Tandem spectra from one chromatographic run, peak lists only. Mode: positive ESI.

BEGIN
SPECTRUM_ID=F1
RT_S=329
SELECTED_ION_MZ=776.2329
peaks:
207.0324;1.7
223.0641;6.2
266.9990;6.7
281.0512;18.3
297.0827;6.2
341.0187;17.0
355.0708;40.4
371.1021;42.3
389.1151;2.5
415.0366;3.3
429.0901;22.2
445.1205;24.2
503.1086;15.8
519.1379;5.7
593.4521;1.5
717.4495;1.6
741.1976;19.3
776.2346;100.0
END

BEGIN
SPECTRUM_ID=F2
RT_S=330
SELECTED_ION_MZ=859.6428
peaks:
413.2663;100.0
469.3265;3.9
469.3624;15.6
859.6452;49.3
END

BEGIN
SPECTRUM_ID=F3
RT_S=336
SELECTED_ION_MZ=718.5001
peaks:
89.0606;6.6
125.0027;5.9
133.0847;10.9
184.0727;100.0
185.0752;26.1
186.0787;9.5
265.2569;4.3
309.2793;99.1
353.3046;8.2
459.2803;9.4
683.4857;6.9
700.4380;6.9
700.5765;13.9
701.4911;3.5
712.8203;17.2
713.1427;10.5
END

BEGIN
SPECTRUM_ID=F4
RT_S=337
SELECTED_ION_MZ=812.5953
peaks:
184.0728;12.6
752.5305;6.4
754.5355;100.0
812.5895;63.7
END

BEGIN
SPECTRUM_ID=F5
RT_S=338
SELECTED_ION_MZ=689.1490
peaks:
89.0608;4.0
133.0848;6.2
177.1114;8.1
184.0748;6.9
265.2561;3.4
309.2776;99.9
310.2889;5.5
353.3116;10.3
419.2294;3.0
459.2733;3.2
503.3058;4.0
629.2664;6.7
639.3674;3.7
683.4760;29.3
683.7953;6.7
683.8123;7.3
687.3141;3.1
689.1506;100.0
END

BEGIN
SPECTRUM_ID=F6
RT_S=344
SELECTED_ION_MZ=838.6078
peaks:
184.0728;10.2
780.5537;100.0
838.6035;26.2
END

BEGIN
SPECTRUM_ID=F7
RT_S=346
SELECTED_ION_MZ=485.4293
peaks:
59.0628;36.3
88.1161;2.9
468.3419;4.5
485.4336;100.0
END

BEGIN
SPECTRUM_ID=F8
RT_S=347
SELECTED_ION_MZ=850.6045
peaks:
184.0728;11.1
792.5533;100.0
850.6008;37.9
END

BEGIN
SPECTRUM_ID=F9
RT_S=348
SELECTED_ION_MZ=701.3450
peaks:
59.0633;6.3
86.1032;5.7
184.0727;100.0
END

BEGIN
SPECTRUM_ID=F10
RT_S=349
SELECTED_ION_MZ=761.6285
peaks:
184.0728;25.8
703.5750;100.0
END

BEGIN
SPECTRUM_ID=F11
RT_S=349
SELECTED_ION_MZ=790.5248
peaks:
184.0724;35.9
369.3489;3.1
607.4634;9.6
607.4843;4.3
649.4985;5.6
703.5674;100.0
725.5568;3.0
731.4637;13.7
778.5387;6.6
END

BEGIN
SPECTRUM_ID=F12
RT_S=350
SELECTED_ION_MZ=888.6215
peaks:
184.0736;8.8
628.5381;14.2
830.5710;100.0
888.6179;34.8
END

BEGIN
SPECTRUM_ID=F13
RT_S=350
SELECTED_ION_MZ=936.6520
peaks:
133.0892;1.3
177.1131;1.3
184.0729;1.0
283.0230;2.4
309.2802;21.7
652.5121;0.8
676.5338;1.2
778.5417;2.9
780.5585;1.7
807.5770;2.9
854.5088;2.1
854.5632;1.1
862.4805;0.8
876.5115;5.9
878.5282;1.5
878.5799;2.8
928.1397;7.6
936.6528;100.0
END

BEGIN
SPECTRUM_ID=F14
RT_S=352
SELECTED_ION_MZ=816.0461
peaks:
184.0738;30.3
619.4695;10.2
645.4832;5.9
645.5004;4.1
646.4900;6.2
743.4731;9.5
744.4623;5.4
757.5541;32.3
769.4777;4.7
770.4804;9.4
785.0393;4.6
801.5336;4.2
802.5361;62.2
803.5358;60.3
806.5698;63.6
807.5710;100.0
808.5752;53.3
816.0450;52.7
END

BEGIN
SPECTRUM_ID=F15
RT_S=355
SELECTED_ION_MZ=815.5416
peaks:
184.0730;17.2
632.4760;4.2
756.4647;5.7
756.5488;6.8
757.5559;100.0
802.5370;11.2
806.5703;23.0
807.5729;21.8
815.5393;86.8
END

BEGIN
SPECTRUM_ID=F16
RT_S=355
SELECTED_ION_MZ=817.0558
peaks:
184.0733;7.2
309.2803;4.8
621.4909;13.7
622.4911;7.4
645.4858;21.4
646.4832;11.9
745.4778;12.4
746.4791;14.5
758.5421;3.8
758.5676;8.1
769.4707;9.5
770.4841;15.4
783.5727;3.9
804.5493;100.0
805.5560;90.0
806.5676;4.1
807.5718;6.9
817.0494;81.5
END

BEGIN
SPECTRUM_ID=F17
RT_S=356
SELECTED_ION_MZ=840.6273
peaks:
184.0733;12.6
782.5702;100.0
END

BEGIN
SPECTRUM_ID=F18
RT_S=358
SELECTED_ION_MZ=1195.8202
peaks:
621.4797;1.3
728.5222;1.3
745.4799;2.8
751.5736;1.3
752.5760;1.1
766.5361;2.3
767.5386;1.2
769.4758;1.3
778.5413;2.0
779.5456;2.1
780.5521;1.1
782.5709;3.2
804.5495;23.5
805.5565;13.4
806.5562;2.4
828.5521;4.0
829.5613;2.3
1195.8188;100.0
END

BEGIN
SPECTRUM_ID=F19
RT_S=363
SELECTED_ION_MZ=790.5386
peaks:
184.0729;23.1
369.3525;12.8
404.3882;4.9
607.4697;8.9
649.5182;4.0
731.4669;12.9
732.5548;100.0
END

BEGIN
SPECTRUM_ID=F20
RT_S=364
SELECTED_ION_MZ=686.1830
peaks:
207.0321;7.0
223.0632;10.8
266.9989;9.5
281.0521;24.5
297.0838;13.3
341.0168;6.0
355.0713;69.8
371.1019;58.4
373.0813;5.9
429.0904;15.9
447.0953;2.6
669.1513;4.4
686.1846;100.0
END

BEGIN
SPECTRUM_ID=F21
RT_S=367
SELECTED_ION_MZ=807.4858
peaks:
86.0979;3.6
125.0002;8.7
184.0730;100.0
185.0755;40.7
497.3443;3.0
804.9987;18.0
END

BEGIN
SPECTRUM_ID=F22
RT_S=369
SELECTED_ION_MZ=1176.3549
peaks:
184.0724;7.6
645.4877;2.2
680.4979;4.3
681.4968;3.0
717.5936;41.6
718.5970;18.2
739.5741;53.9
740.5766;23.2
741.5733;2.4
769.4979;2.3
770.4894;2.4
782.5663;3.5
805.5524;2.1
806.5717;28.4
807.5753;11.7
828.5526;30.9
829.5599;20.3
1176.3521;100.0
END

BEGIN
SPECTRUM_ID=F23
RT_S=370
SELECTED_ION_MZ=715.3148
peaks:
177.1320;3.7
184.0735;42.8
309.2844;13.0
430.0850;5.8
548.0269;17.4
574.4925;100.0
698.4728;4.9
698.5343;7.3
712.5405;7.4
END

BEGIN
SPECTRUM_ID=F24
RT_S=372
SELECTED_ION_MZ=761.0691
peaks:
124.9995;3.7
184.0736;100.0
185.0764;28.5
186.0779;11.4
717.5919;4.0
739.5740;4.8
END

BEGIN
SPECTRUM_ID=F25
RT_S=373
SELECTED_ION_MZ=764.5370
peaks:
579.5354;78.2
623.5039;100.0
764.5294;86.8
END

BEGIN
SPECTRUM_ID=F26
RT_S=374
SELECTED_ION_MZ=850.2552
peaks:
184.0740;7.2
223.0640;4.4
266.9981;5.2
281.0527;8.2
297.0801;6.0
341.0177;9.8
355.0680;32.2
371.0967;24.7
415.0316;4.9
429.0880;14.5
445.1199;14.8
503.1057;3.3
579.5359;15.8
623.5225;3.2
790.4976;38.2
792.5904;5.4
815.2179;19.0
850.2480;100.0
END

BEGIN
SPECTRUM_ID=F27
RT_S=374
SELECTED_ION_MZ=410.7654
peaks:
125.0031;4.5
163.0164;3.5
295.1897;3.3
343.1936;100.0
344.2031;6.2
410.7639;32.9
END

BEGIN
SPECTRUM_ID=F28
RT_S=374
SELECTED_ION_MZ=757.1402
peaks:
184.0733;100.0
185.0751;9.8
575.5189;13.8
579.5316;6.9
616.9402;3.6
628.9244;21.6
696.4678;7.6
727.5114;15.5
END

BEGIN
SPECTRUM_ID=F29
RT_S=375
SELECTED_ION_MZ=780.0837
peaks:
184.0733;46.3
185.0760;5.5
597.4863;8.3
721.4760;10.8
758.5697;64.9
759.5724;100.0
760.5757;51.4
END

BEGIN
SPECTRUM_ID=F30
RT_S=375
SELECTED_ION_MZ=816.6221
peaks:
184.0735;14.5
758.5706;100.0
816.6211;23.0
END

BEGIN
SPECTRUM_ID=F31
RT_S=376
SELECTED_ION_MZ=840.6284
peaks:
184.0730;11.0
782.5700;100.0
840.6180;28.4
END

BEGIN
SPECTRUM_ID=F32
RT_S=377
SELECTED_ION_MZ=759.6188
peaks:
86.0977;4.4
124.9997;10.7
184.0722;100.0
184.9610;5.0
185.0747;38.5
497.3422;4.6
757.1524;16.4
END

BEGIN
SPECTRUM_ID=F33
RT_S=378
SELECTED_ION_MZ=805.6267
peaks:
146.9810;4.3
184.0727;52.2
600.5019;7.5
621.4820;14.3
622.4859;100.0
647.4949;4.5
721.4762;4.9
745.4811;8.1
746.4800;94.4
780.5482;22.2
782.5663;5.9
783.5745;7.2
784.5792;19.3
785.5864;9.9
END

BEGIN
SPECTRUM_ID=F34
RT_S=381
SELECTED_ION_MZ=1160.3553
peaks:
184.0735;4.2
597.4876;2.7
721.4767;4.4
722.4821;2.4
758.5706;35.1
759.5773;2.4
780.5516;69.5
781.5557;25.2
782.5673;22.5
804.5518;23.6
808.5842;2.3
1160.3390;100.0
END

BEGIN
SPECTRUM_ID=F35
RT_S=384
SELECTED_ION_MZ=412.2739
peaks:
86.0973;5.0
163.0138;4.0
319.1940;100.0
320.1949;57.9
321.2102;20.7
322.2155;18.2
412.2719;53.6
END

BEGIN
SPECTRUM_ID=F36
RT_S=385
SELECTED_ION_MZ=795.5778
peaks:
184.0726;19.1
185.0763;2.1
502.3300;2.6
579.5347;21.1
623.5028;7.6
626.5226;3.5
747.4919;9.0
758.5784;2.3
759.5778;3.6
778.5598;3.6
780.5583;2.3
781.5548;3.9
782.5618;3.8
783.5699;3.6
784.5861;66.2
785.5915;4.0
786.5894;2.3
795.5750;100.0
END

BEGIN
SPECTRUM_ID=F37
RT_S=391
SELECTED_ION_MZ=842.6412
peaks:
184.0733;10.0
659.5018;3.3
783.4992;4.3
784.5859;100.0
842.6327;19.6
END

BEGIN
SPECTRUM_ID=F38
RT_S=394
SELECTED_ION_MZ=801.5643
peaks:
184.0726;73.2
185.0750;7.9
186.0761;9.1
526.3336;7.7
623.5009;12.6
635.5001;13.7
647.4921;6.3
742.4917;6.6
743.5816;18.6
747.4943;12.9
759.4981;16.1
772.5889;35.8
783.5645;10.6
784.5832;100.0
794.5657;36.8
795.5762;16.0
796.5856;90.8
797.5884;6.4
END

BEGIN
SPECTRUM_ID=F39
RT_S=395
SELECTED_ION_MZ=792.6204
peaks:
184.0736;100.0
651.5361;6.5
734.5706;92.8
790.0629;3.4
END

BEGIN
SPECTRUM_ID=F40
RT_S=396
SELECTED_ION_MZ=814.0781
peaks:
184.0737;46.1
185.0739;6.7
635.5020;7.5
648.5078;5.4
755.4918;7.5
756.5621;9.3
772.5196;6.1
773.5227;9.7
781.5605;5.9
794.5579;11.7
795.5711;18.7
796.5735;26.1
797.5865;37.5
806.5658;7.3
807.5627;10.6
808.5865;24.2
809.6008;32.1
814.0682;100.0
END

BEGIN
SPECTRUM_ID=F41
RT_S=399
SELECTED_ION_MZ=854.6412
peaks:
184.0726;10.0
796.5845;100.0
854.6322;28.2
END

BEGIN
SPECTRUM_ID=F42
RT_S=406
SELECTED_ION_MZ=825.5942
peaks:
163.0152;3.4
184.0757;57.4
185.0750;17.5
506.3663;23.7
526.3217;4.0
673.5172;11.4
765.4838;4.9
766.4662;7.3
794.5623;12.4
794.5946;12.4
794.6158;12.4
797.5032;7.4
810.6022;100.0
816.5626;18.8
816.6134;30.4
END

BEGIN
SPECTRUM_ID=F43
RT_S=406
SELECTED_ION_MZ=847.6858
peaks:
184.0731;10.3
760.5851;100.0
847.6809;5.9
END

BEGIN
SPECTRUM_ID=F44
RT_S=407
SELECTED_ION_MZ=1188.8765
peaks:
184.0719;7.7
599.5005;3.9
673.5135;2.4
723.4792;2.9
724.4997;4.2
760.5812;38.2
760.6233;2.7
761.5878;20.5
782.5671;50.7
783.5660;32.9
786.6105;2.3
810.5886;3.6
834.5921;15.4
834.6229;6.3
835.6004;10.8
856.5822;40.2
857.5980;25.0
1188.8707;100.0
END

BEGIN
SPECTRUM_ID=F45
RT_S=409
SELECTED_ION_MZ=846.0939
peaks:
184.0741;30.8
673.5164;14.0
773.5010;4.2
782.5764;5.1
783.5529;5.0
786.6000;5.7
787.6053;75.4
797.5102;21.4
798.5078;12.0
798.5322;8.7
810.6206;4.3
811.6154;4.7
832.5832;15.2
833.5848;18.9
834.6028;100.0
835.6063;71.0
842.6215;4.4
846.0822;75.5
END

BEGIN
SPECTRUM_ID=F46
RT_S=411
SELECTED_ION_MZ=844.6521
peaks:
184.0730;12.1
786.6020;100.0
844.6549;28.1
END

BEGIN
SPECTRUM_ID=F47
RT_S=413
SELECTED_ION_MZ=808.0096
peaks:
184.0728;54.6
185.0764;6.9
749.5125;3.1
786.5965;69.7
787.6032;100.0
788.6085;49.0
END

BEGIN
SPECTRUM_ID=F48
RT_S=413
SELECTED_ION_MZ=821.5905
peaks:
184.0728;35.6
185.0767;3.6
649.5182;11.9
773.5099;9.4
774.5075;4.0
786.6085;6.9
808.5841;5.3
809.5833;5.7
810.5985;100.0
811.6030;5.4
812.6090;4.2
813.6046;4.8
END

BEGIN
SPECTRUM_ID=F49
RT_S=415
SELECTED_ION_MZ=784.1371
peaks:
124.9991;4.5
184.0731;100.0
185.0781;11.1
759.5793;6.9
760.5889;3.1
761.5909;5.0
781.5594;4.2
782.5839;9.5
END

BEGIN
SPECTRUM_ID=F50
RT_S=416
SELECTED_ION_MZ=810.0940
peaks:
184.0737;100.0
626.5217;5.4
750.5143;7.9
786.5997;16.8
787.6052;12.8
808.0165;3.4
808.5812;18.9
810.0914;10.9
END

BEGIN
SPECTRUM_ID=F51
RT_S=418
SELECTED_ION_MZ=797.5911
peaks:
184.0727;51.0
625.5155;9.6
628.5386;4.2
656.5599;3.7
749.5073;12.3
786.5995;100.0
END

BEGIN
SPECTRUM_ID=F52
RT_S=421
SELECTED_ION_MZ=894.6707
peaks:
184.0725;8.6
809.5892;3.3
836.6163;100.0
894.6687;27.1
END

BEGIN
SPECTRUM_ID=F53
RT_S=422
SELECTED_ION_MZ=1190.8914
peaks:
259.1692;15.0
639.4822;2.7
749.5124;3.5
750.5130;2.5
786.5939;38.9
787.6056;19.5
808.5839;52.5
809.5827;27.3
811.6048;3.1
832.5715;4.0
895.5745;4.3
897.5833;3.5
1005.5724;4.2
1061.6449;4.6
1117.6843;7.8
1117.7264;4.8
1173.7634;17.0
1190.8809;100.0
END

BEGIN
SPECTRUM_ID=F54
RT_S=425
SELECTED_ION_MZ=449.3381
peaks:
59.0619;62.2
350.3418;8.0
449.3392;100.0
END

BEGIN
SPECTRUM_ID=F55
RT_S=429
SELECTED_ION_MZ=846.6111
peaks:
184.0715;2.1
641.5555;1.1
663.5327;9.4
759.5607;1.2
759.6270;0.6
787.5239;12.3
787.6085;1.4
788.6072;10.9
834.5935;1.5
846.5994;100.0
END

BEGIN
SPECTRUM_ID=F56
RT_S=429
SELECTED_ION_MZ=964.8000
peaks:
413.2664;16.7
574.5168;100.0
964.7922;59.4
END

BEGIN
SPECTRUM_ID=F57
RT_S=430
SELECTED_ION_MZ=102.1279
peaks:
58.0672;2.3
60.0476;42.3
60.0842;41.0
74.0980;1.6
102.1294;100.0
END

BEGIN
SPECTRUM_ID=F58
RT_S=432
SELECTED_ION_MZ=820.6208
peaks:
184.0736;20.0
762.6024;80.7
820.6255;100.0
END

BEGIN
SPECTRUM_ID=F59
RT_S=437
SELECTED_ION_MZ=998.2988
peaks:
223.0661;1.6
281.0500;2.6
309.2737;1.2
341.0176;8.2
355.0719;16.3
371.1022;19.7
429.0887;12.7
429.1111;4.2
445.1191;10.1
503.1052;9.5
503.1313;1.9
844.5733;2.0
947.2301;1.6
963.2216;3.5
963.2521;8.5
963.2797;1.6
981.6053;2.2
998.2953;100.0
END

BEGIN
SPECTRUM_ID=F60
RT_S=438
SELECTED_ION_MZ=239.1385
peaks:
59.0516;14.1
77.0405;14.3
84.0839;67.7
105.0353;36.6
114.0293;13.0
127.0507;74.4
127.0815;16.1
152.0687;17.6
152.0829;20.1
154.0892;27.8
155.0455;98.9
155.1126;20.3
163.0762;41.6
169.0964;29.1
170.0698;21.2
170.0809;31.9
197.0939;100.0
197.1411;74.3
END

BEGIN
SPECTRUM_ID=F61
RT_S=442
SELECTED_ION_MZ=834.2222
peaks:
184.0730;26.1
223.0634;2.8
266.9987;3.3
281.0518;6.3
297.0817;2.1
341.0185;5.1
355.0698;23.2
371.1019;25.4
429.0889;9.0
445.1198;9.8
650.5868;10.2
651.5330;7.1
651.5885;7.7
774.5771;11.3
775.5265;10.1
775.5787;11.6
810.5975;1.9
834.2193;100.0
END

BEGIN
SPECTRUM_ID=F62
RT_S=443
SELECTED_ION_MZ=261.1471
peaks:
98.9757;100.0
99.9784;37.4
140.0036;26.7
141.0055;23.6
141.0419;20.1
148.0889;9.8
158.9908;12.2
159.0330;38.6
160.0387;37.1
177.0732;24.3
178.0618;8.6
201.0658;44.2
201.1071;19.8
201.1266;6.9
205.1185;9.2
219.0832;19.1
219.1311;15.9
244.1514;12.6
END

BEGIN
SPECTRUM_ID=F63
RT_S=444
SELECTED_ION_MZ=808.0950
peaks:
184.0744;5.4
504.3417;6.2
505.3466;2.1
506.3600;6.7
507.3723;2.3
605.5593;3.0
606.5533;1.5
624.5692;5.9
625.5173;3.0
665.9576;4.0
748.5602;8.2
749.5087;4.0
782.5728;1.5
788.6103;4.1
788.6330;1.9
789.6229;1.5
805.5444;2.1
808.0925;100.0
END

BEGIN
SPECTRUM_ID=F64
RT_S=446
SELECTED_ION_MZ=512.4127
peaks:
89.0614;4.2
133.0854;11.1
177.1102;4.4
221.1365;1.6
327.2020;37.8
477.4797;1.8
495.3961;10.8
512.4169;100.0
END

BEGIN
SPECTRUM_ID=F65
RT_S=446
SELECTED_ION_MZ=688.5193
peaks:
89.0641;1.0
133.0839;4.1
177.1099;3.3
221.1346;1.0
309.1891;0.6
340.2972;1.3
341.2899;1.3
415.2249;1.7
415.2422;0.7
503.3030;14.3
503.3321;0.8
653.4556;1.3
671.4847;1.3
688.5208;100.0
END

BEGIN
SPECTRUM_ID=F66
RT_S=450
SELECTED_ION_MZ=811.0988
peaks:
146.9818;8.7
184.0735;100.0
467.2495;4.1
605.5529;20.1
627.5361;51.9
628.5345;5.5
628.5496;5.1
751.5256;59.6
752.5318;18.5
784.5558;6.0
784.5867;5.3
785.5759;8.2
785.5995;6.8
788.6109;3.9
788.6288;6.5
808.0424;4.7
811.1069;40.6
END

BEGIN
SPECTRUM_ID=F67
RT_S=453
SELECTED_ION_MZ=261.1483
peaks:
98.9755;100.0
99.9768;43.6
129.0548;4.7
140.0013;19.6
141.0360;14.8
141.0482;19.7
158.9975;36.7
160.0337;36.8
178.0580;55.4
201.0931;55.1
201.1139;17.7
END

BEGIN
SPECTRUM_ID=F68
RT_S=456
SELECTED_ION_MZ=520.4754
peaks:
107.0491;15.5
133.0868;3.1
149.0579;36.4
167.0679;20.7
184.0730;3.1
205.1209;3.3
281.0421;3.9
391.3024;4.5
391.3227;48.8
447.3807;77.8
503.3023;13.7
503.4324;7.7
503.4513;18.1
520.4724;100.0
END

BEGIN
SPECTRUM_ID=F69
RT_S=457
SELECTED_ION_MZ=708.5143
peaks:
439.2013;4.4
495.2652;19.8
551.3289;26.6
607.3910;43.3
663.4535;84.4
708.5111;100.0
END

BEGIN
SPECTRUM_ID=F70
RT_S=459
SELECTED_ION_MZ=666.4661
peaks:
440.2068;6.1
441.2091;12.3
442.2129;10.3
496.2688;16.9
497.2762;39.6
498.2739;42.3
552.3314;10.5
553.3348;34.2
554.3401;62.8
609.4026;34.0
610.4028;100.0
648.6302;8.6
648.6491;4.1
END

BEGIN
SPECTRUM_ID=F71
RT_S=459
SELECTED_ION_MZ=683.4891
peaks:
497.2718;7.1
498.2694;6.5
553.3358;7.2
554.3394;9.7
609.3956;7.3
610.3989;22.8
665.4602;4.6
666.4642;100.0
683.4896;19.9
END

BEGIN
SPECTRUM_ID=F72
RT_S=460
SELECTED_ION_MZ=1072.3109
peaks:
266.9954;1.3
281.0505;3.2
297.0852;1.1
341.0177;4.2
355.0694;13.6
371.1013;14.2
415.0339;1.1
429.0879;9.6
445.1199;9.8
503.1034;3.9
519.1354;2.1
577.1242;1.1
663.4460;0.9
664.4631;1.0
741.1932;0.9
1021.2392;1.4
1037.2793;9.2
1072.3099;100.0
END

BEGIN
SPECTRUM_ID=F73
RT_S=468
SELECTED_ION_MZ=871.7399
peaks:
184.0732;14.6
813.6870;100.0
871.7336;18.3
END

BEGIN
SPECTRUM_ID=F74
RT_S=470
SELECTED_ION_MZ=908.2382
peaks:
207.0321;0.6
223.0636;1.7
266.9985;2.2
281.0500;4.3
297.0814;1.8
341.0172;5.3
355.0699;18.7
371.1002;20.5
415.0421;0.6
429.0902;8.4
445.1211;13.4
503.1096;1.5
519.1401;1.5
521.1178;1.0
908.2377;100.0
END

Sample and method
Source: Rattus norvegicus
Run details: method: RP LC-QTOF; material: plasma
Study: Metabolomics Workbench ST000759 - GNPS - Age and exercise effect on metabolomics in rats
